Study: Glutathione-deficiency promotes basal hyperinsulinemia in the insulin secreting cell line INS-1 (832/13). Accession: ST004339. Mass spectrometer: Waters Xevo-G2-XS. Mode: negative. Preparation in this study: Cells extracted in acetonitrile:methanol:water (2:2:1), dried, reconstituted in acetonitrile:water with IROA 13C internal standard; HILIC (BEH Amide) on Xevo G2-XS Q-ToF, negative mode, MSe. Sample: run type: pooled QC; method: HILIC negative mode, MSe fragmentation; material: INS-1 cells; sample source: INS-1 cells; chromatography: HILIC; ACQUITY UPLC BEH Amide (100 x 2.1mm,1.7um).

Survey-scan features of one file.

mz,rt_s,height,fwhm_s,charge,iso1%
926.794,264,7.6e4,4,1,11
157.217,264,7.5e4,5,-,-
148.043,267,3.1e5,8,1,5
335.049,268,1.7e5,4,1,10
317.093,268,7.7e4,4,-,-
232.004,268,7.6e4,5,-,-
134.046,269,1.9e5,5,1,5
367.106,275,1.0e6,5,1,10
366.110,275,1.8e5,5,-,-
124.007,277,3.6e6,5,1,3
79.956,277,1.6e5,4,-,-
124.263,277,7.7e4,4,-,-
286.976,278,1.2e6,4,1,5
116.071,280,2.7e6,5,1,3
214.049,280,4.3e5,3,-,-
272.109,280,4.0e5,4,-,-
200.033,280,1.4e5,4,-,-
156.990,280,1.2e5,4,1,4
335.102,281,7.6e5,4,1,11
218.022,281,4.4e5,4,1,7
278.042,281,3.4e5,3,-,-
437.051,281,2.8e5,3,1,13
264.027,281,1.3e5,4,-,-
180.066,282,3.0e6,5,1,7
399.097,282,1.3e6,4,1,13
343.036,282,1.3e5,4,1,12
323.042,282,7.4e4,5,1,15
365.054,282,7.4e4,5,-,-
383.065,283,3.7e5,5,1,17
360.129,283,3.1e5,5,1,12
179.054,283,9.1e4,6,-,-
221.095,284,2.2e5,5,1,8
367.106,285,3.5e6,5,1,10
366.109,285,6.9e5,5,-,-
259.119,285,4.8e5,4,1,11
215.033,285,8.6e4,4,-,-
367.455,285,8.4e4,4,-,-
326.125,286,3.4e5,4,1,13
307.084,286,1.4e5,8,-,-
282.134,286,1.1e5,5,-,-
206.081,286,9.5e4,4,1,11
308.097,287,2.0e5,3,1,10
128.036,288,4.4e6,4,1,9
279.060,288,1.8e6,4,-,-
295.034,288,4.8e5,4,1,8
128.296,288,1.3e5,4,-,-
513.147,293,7.1e5,6,1,14
239.090,294,5.9e6,5,-,-
237.447,294,2.5e6,5,-,-
239.236,294,1.0e6,4,-,-
241.092,294,3.3e5,5,-,-
207.080,294,7.2e4,5,-,-
475.191,295,8.5e5,5,1,15
302.038,295,1.3e5,5,1,6
530.239,297,3.7e5,4,1,16
497.173,298,5.8e6,4,1,22
757.254,298,1.6e5,3,1,24
1017.336,298,1.5e5,3,1,33
497.583,298,1.2e5,3,-,-
319.094,299,1.3e6,4,1,8
565.105,300,3.1e5,4,1,13
483.100,300,2.9e5,5,1,12
647.107,300,2.0e5,4,-,-
401.097,300,1.8e5,5,1,10
806.987,301,2.4e5,10,1,14
724.985,301,1.9e5,7,1,13
358.995,301,1.6e5,15,-,-
141.137,301,1.5e5,10,-,-
642.983,301,1.2e5,6,-,-
893.115,301,7.3e4,5,1,24
373.205,301,7.2e4,9,-,-
373.011,303,2.1e6,19,1,6
291.007,303,1.3e6,19,1,5
605.003,303,4.7e5,16,1,11
522.999,303,3.5e5,18,1,9
970.996,303,2.8e5,18,1,19
888.992,303,2.7e5,11,1,17
1053.001,303,2.6e5,17,1,21
223.170,303,7.7e4,17,-,-
455.228,303,7.3e4,13,-,-
455.014,304,2.2e6,17,1,8
687.009,304,5.2e5,16,1,11
209.004,304,2.9e5,20,1,5
769.013,304,2.8e5,16,1,14
440.998,304,2.2e5,20,1,9
1135.003,304,2.0e5,17,1,22
276.992,304,1.1e5,21,-,-
537.016,305,3.4e6,17,1,8
851.015,305,2.0e5,16,1,18
933.019,305,1.8e5,16,1,20
1015.024,305,1.4e5,15,1,23
537.250,305,1.3e5,15,-,-
619.019,306,3.9e6,16,-,-
1067.015,307,6.9e5,17,-,-
306.027,307,5.4e5,17,-,-
701.290,307,1.7e5,14,-,-
619.273,307,1.5e5,15,-,-
223.020,308,2.3e6,16,1,5
388.028,308,9.6e5,17,-,-
305.200,308,4.2e5,17,1,5
387.387,308,3.0e5,17,1,10
305.341,308,1.8e5,17,-,-
469.528,308,1.6e5,15,-,-
620.023,309,4.1e5,16,1,22
1097.028,309,1.1e5,15,1,27
785.032,309,8.0e4,15,-,-
1149.019,310,5.4e5,16,1,23
633.039,311,1.7e7,15,1,15
469.031,311,1.3e7,16,1,9
387.027,311,1.2e7,15,-,-
305.024,311,8.5e6,15,-,-
551.270,311,8.8e5,15,1,3
469.248,311,6.9e5,16,-,-
633.501,311,3.4e5,15,1,14
551.465,311,3.2e5,15,1,18
715.534,311,3.1e5,13,-,-
633.617,311,2.4e5,13,-,-
715.656,311,2.1e5,12,1,32
715.169,311,1.6e5,13,-,-
701.024,312,4.3e6,15,1,11
783.028,312,2.3e6,15,1,13
865.032,312,1.7e6,15,1,14
947.036,312,1.3e6,15,1,18
1029.040,312,9.8e5,13,1,20
307.027,312,9.5e4,17,1,8
1179.030,312,8.9e4,15,-,-
715.042,313,1.7e7,15,1,16
551.034,313,1.6e7,15,1,12
797.042,313,1.1e7,13,1,14
879.048,313,7.2e6,13,1,15
961.052,313,5.2e6,12,1,18
1043.053,313,3.8e6,11,1,19
1125.057,313,2.3e6,11,1,22
633.288,313,9.9e5,13,-,-
715.309,313,9.3e5,13,1,1
1111.042,313,6.9e5,13,1,22
1193.044,313,5.1e5,12,1,26
797.329,313,4.5e5,13,-,-
879.345,313,2.9e5,11,-,-
469.426,313,2.7e5,15,-,-
551.573,313,2.3e5,15,1,49
961.363,313,2.2e5,10,-,-
389.029,313,1.5e5,17,1,10
797.561,313,1.4e5,11,-,-
1043.382,313,1.2e5,10,-,-
716.806,313,9.1e4,11,-,-
1068.019,314,1.4e5,17,-,-
224.024,314,1.0e5,7,-,-
985.011,315,7.7e5,17,1,17
903.008,315,7.0e5,18,1,16
141.016,316,3.2e6,19,1,3
821.005,316,6.3e5,18,1,15
739.003,316,5.6e5,19,1,12
656.996,316,4.1e5,6,1,12
574.994,316,2.1e5,5,1,11
1090.978,316,7.9e4,5,1,24
642.980,317,1.2e5,6,1,14
427.016,317,8.6e4,6,1,10
509.019,317,8.2e4,7,1,13
345.016,317,7.8e4,7,1,8
410.985,317,7.4e4,7,1,7
241.013,317,7.3e4,3,-,-
127.001,318,2.7e5,7,-,-
237.090,325,3.9e5,6,1,7
212.075,326,7.7e5,196,-,-
118.049,330,4.1e5,4,1,4
200.053,330,1.4e5,5,-,-
286.061,334,2.7e6,5,1,7
196.028,334,1.8e5,5,-,-
124.007,334,9.1e4,4,1,3
172.035,335,1.2e5,4,2,12
367.060,335,1.1e5,4,1,10
195.052,338,1.4e6,5,1,4
216.097,340,2.4e5,3,-,-
286.061,345,4.6e6,5,1,9
166.017,345,1.4e6,4,1,4
595.112,345,4.5e5,3,1,14
341.109,345,8.4e4,5,1,13
368.063,345,8.3e4,5,1,10
193.063,347,1.7e5,4,1,7
265.083,351,3.7e5,4,-,-
313.113,352,4.7e6,8,1,10
145.062,352,4.0e6,6,1,7
127.051,352,1.4e6,4,-,-
128.035,352,3.2e5,4,1,4
109.040,352,1.3e5,4,1,6
313.437,352,9.8e4,6,-,-
145.338,352,7.5e4,4,-,-
481.166,352,7.4e4,8,1,18
272.086,355,1.1e5,6,-,-
299.096,356,1.4e5,4,-,-
358.123,358,9.2e4,7,1,13
322.115,358,8.7e4,9,-,-
154.060,359,1.4e5,11,1,6
190.071,359,8.7e4,7,-,-
308.099,359,7.9e4,5,1,13
122.072,360,1.6e5,5,1,6
423.166,361,1.2e5,5,-,-
316.116,363,1.9e6,5,1,7
302.099,363,4.3e5,5,-,-
256.096,363,2.2e5,4,1,7
428.108,363,1.8e5,5,-,-
171.006,363,1.3e5,5,-,-
272.086,363,1.3e5,5,-,-
78.957,363,8.3e4,4,-,-
361.136,363,8.0e4,4,-,-
402.164,363,7.5e4,5,-,-
242.079,364,2.5e6,6,1,13
280.105,364,1.3e6,5,1,9
160.059,364,4.6e5,4,-,-
195.050,364,8.5e4,6,1,7
343.125,367,2.4e5,3,1,10
179.054,370,3.1e5,4,1,6
378.153,370,1.3e5,7,-,-
378.149,371,1.1e5,7,-,-
214.049,372,4.4e6,5,1,5
214.315,372,1.2e5,3,-,-
688.125,372,1.1e5,3,-,-
451.087,373,7.0e5,4,1,7
568.205,378,1.7e5,4,1,7
590.242,378,1.2e5,5,-,-
567.200,378,8.8e4,4,-,-
413.171,379,4.8e5,4,-,-
416.144,379,2.9e5,4,1,2
412.165,379,2.6e5,4,-,-
353.150,379,2.5e5,4,-,-
145.061,379,1.6e5,8,-,-
389.126,379,1.5e5,4,-,-
415.142,379,1.4e5,4,-,-
591.247,379,1.4e5,4,1,12
217.082,379,1.3e5,9,-,-
352.145,379,1.2e5,5,-,-
399.154,379,8.1e4,4,-,-
388.122,379,7.2e4,4,-,-
266.087,380,2.2e5,5,-,-
146.046,383,4.6e6,4,1,8
128.034,383,2.4e6,4,1,4
445.157,383,1.3e6,4,1,13
102.055,383,8.4e5,4,1,3
315.083,383,3.4e5,4,-,-
188.058,383,3.0e5,4,-,-
237.090,383,1.1e5,14,1,9
170.044,383,9.9e4,3,1,7
380.059,383,9.1e4,7,1,13
563.257,383,7.7e4,3,1,22
307.114,384,2.6e6,4,-,-
187.071,384,9.8e5,4,-,-
180.086,384,1.0e5,4,-,-
174.040,384,9.3e4,7,1,6
257.077,387,7.4e4,5,-,-
132.029,388,2.8e6,5,-,-
88.039,388,2.5e5,5,-,-
287.049,388,2.3e5,5,-,-
294.082,388,9.8e4,4,1,11
531.240,388,8.8e4,4,1,20
562.091,389,1.2e5,4,1,19
243.061,389,1.1e5,3,-,-
387.045,390,1.5e5,6,-,-
133.014,393,8.1e5,7,1,3
115.002,393,2.3e5,10,1,3
376.102,394,1.6e6,6,1,8
352.996,396,7.3e4,4,-,-
463.174,398,7.8e4,4,-,-
308.099,401,1.3e6,5,1,9
290.089,401,1.6e5,5,1,11
146.045,401,1.0e5,6,1,5
294.082,413,1.7e5,6,1,9
412.031,413,8.1e4,4,-,-
346.056,414,2.7e5,4,1,9
463.174,417,2.2e5,4,1,14
440.134,418,8.6e5,4,1,16
424.051,419,1.3e5,4,-,-
96.960,420,2.9e6,3,-,-
540.054,420,1.6e6,5,1,10
174.936,420,2.8e5,5,-,-
558.065,420,2.7e5,4,-,-
194.926,421,4.9e5,4,1,1
98.956,421,1.3e5,3,-,-
302.534,423,2.8e5,4,1,4
606.079,424,8.8e6,6,1,48
606.322,424,1.4e6,5,-,-
300.039,424,1.3e6,4,1,7
684.051,424,4.6e5,5,1,17
606.640,424,3.4e5,5,-,-
628.058,424,2.4e5,5,1,12
607.655,424,1.7e5,5,-,-
503.117,424,1.5e5,4,1,16
402.992,425,3.1e5,5,1,17
238.891,426,2.9e6,3,-,-
420.995,426,1.5e6,4,1,6
323.027,427,1.9e6,5,1,7
648.066,427,1.4e5,3,-,-
401.005,427,1.3e5,4,1,13
382.994,427,7.8e4,5,1,13
428.024,428,2.3e5,4,1,9
424.050,428,2.0e5,4,1,13
294.082,428,1.4e5,4,1,2
300.047,429,1.6e5,3,1,8
604.056,429,7.7e4,7,-,-
600.312,430,3.7e5,4,-,-
176.935,431,1.7e6,5,1,0
414.846,431,7.4e5,5,1,3
96.965,431,5.8e5,7,-,-
613.141,431,5.7e5,4,1,16
158.924,431,3.5e5,5,-,-
236.901,431,2.4e5,8,-,-
401.016,431,2.1e5,3,1,11
194.946,431,1.9e5,6,-,-
334.880,431,1.5e5,6,1,4
316.868,431,1.1e5,5,1,5
260.939,431,1.0e5,3,-,-
388.064,431,9.8e4,3,1,11
322.045,431,9.2e4,4,-,-
298.859,431,7.9e4,7,1,4
78.957,432,1.3e6,6,-,-
278.948,432,1.2e5,6,1,7
239.173,432,8.6e4,12,-,-
308.099,433,7.3e4,5,1,11
402.996,435,5.3e5,5,1,7
566.123,435,1.4e5,7,1,19
565.049,436,9.0e5,6,-,-
604.059,438,2.5e5,6,1,15
291.084,439,3.6e6,4,1,9
303.082,439,1.7e5,4,1,10
140.011,439,1.1e5,5,1,7
389.051,439,1.1e5,4,1,10
291.395,439,7.7e4,4,-,-
329.030,439,7.7e4,4,1,10
351.106,440,1.8e5,5,1,11
259.020,443,2.0e5,5,-,-
322.045,443,8.2e4,3,-,-
399.924,443,7.5e4,5,-,-
588.075,444,2.1e5,4,1,11
606.075,444,1.5e5,10,1,16
426.024,445,4.9e6,4,1,14
426.229,445,3.5e5,4,1,15
354.062,445,1.8e5,4,1,10
426.402,445,1.1e5,4,-,-
168.042,448,7.4e5,5,1,3
242.079,448,2.7e5,5,-,-
294.082,448,2.4e5,9,1,9
449.153,448,8.0e4,4,1,17
308.100,448,7.8e4,9,1,13
280.036,448,7.1e4,5,-,-
762.362,453,1.3e5,7,1,28
173.008,455,7.9e4,11,1,6
304.077,455,7.4e4,4,-,-
191.018,456,2.2e6,11,1,5
111.008,456,3.4e5,11,1,4
402.993,458,2.1e6,6,1,7
196.975,458,1.6e5,4,-,-
403.198,458,1.1e5,4,-,-
890.437,460,8.6e4,4,3,158
640.140,462,9.2e4,4,1,20
1072.514,463,9.8e4,3,2,113
581.089,463,9.2e4,3,-,-
259.020,464,1.4e5,4,-,-
425.080,466,2.6e6,4,-,-
944.456,466,1.4e5,3,3,165
610.115,467,7.1e5,4,-,-
852.743,467,1.7e5,3,3,143
480.982,468,2.2e5,4,1,8
495.955,468,1.7e5,4,-,-
506.507,468,1.5e5,4,-,-
829.395,468,1.5e5,4,-,-
371.928,468,1.1e5,4,-,-
505.990,469,7.0e6,6,1,17
506.213,469,7.0e5,4,1,9
426.022,469,6.6e5,8,1,8
338.988,469,6.4e5,4,1,5
423.124,469,2.3e5,3,-,-
527.968,469,1.8e5,5,1,10
238.891,469,1.6e5,4,-,-
408.010,469,1.1e5,7,-,-
587.979,469,8.9e4,4,1,23
507.485,469,8.8e4,4,-,-
405.112,469,8.2e4,3,-,-
579.028,470,3.7e6,3,-,-
506.403,470,1.2e5,5,-,-
906.763,471,1.4e5,3,3,159
302.053,472,4.9e6,5,1,12
320.063,472,3.3e6,4,1,9
240.050,472,1.8e6,4,1,8
173.104,472,4.6e5,4,1,5
131.081,472,2.4e5,5,1,4
110.024,472,2.0e5,4,-,-
302.371,472,1.1e5,4,-,-
447.942,472,1.1e5,3,-,-
128.034,472,9.2e4,5,-,-
883.083,472,7.2e4,3,-,-
328.047,473,1.6e5,4,-,-
1137.536,473,1.4e5,3,1,24
284.039,473,1.2e5,5,-,-
1138.040,473,8.8e4,3,-,-
1187.561,474,3.0e5,4,2,142
587.135,474,2.2e5,4,1,18
791.370,474,1.9e5,6,3,129
582.116,474,8.0e4,3,1,23
521.984,474,7.7e4,5,1,10
503.972,476,4.9e5,5,-,-
